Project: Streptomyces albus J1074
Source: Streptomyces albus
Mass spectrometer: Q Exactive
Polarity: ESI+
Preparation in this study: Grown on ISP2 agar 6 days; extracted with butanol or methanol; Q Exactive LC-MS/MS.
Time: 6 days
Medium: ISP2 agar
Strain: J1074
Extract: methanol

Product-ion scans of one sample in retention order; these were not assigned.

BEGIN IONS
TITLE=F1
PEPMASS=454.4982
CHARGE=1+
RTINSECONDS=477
85.102 21
226.253 73
227.070 14
254.284 54
258.278 16
301.141 58
413.267 133
436.486 108
437.913 17
454.498 999
END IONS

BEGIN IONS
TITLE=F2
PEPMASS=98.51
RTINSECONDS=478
81.071 372
87.005 999
90.948 82
96.010 62
END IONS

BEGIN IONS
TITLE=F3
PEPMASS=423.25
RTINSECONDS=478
95.086 69
116.972 115
116.985 96
140.001 55
145.015 116
155.036 82
158.995 633
167.036 138
169.051 68
170.995 129
171.032 84
173.010 880
173.047 66
174.990 651
177.006 544
181.052 332
185.011 329
185.047 67
187.027 513
189.005 999
191.021 232
195.067 237
199.026 323
203.022 309
209.084 68
213.042 104
223.099 259
229.073 103
243.089 124
245.067 71
339.183 108
341.199 420
359.212 516
377.221 76
379.200 58
420.778 82
END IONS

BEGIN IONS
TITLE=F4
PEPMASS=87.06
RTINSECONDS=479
87.045 413
87.056 999
87.092 125
87.339 51
END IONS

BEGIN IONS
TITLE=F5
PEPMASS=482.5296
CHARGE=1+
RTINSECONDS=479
85.102 14
226.253 19
230.248 8
240.268 10
254.284 112
258.279 51
282.316 19
286.310 10
464.519 129
482.529 999
END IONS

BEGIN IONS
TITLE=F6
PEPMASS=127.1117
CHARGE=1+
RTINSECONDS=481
81.070 179
83.049 24
85.065 42
91.004 29
109.065 122
109.101 999
116.972 120
127.111 105
END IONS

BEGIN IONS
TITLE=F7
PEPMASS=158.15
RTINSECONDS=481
88.112 15
102.092 245
115.998 12
158.154 999
END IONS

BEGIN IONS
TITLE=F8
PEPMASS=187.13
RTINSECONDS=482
83.086 146
88.022 999
116.952 446
117.960 241
118.967 186
119.976 182
134.963 62
142.068 46
145.955 38
163.964 29
187.126 568
END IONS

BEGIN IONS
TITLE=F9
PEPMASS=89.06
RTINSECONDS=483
87.005 999
END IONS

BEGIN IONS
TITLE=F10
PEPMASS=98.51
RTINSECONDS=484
80.103 54
81.071 370
87.005 999
90.948 72
END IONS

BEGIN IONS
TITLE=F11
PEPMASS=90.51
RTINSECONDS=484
84.946 81
88.005 999
88.507 13
END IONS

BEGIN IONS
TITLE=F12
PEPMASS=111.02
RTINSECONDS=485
88.005 999
97.010 436
98.962 14
106.015 17
END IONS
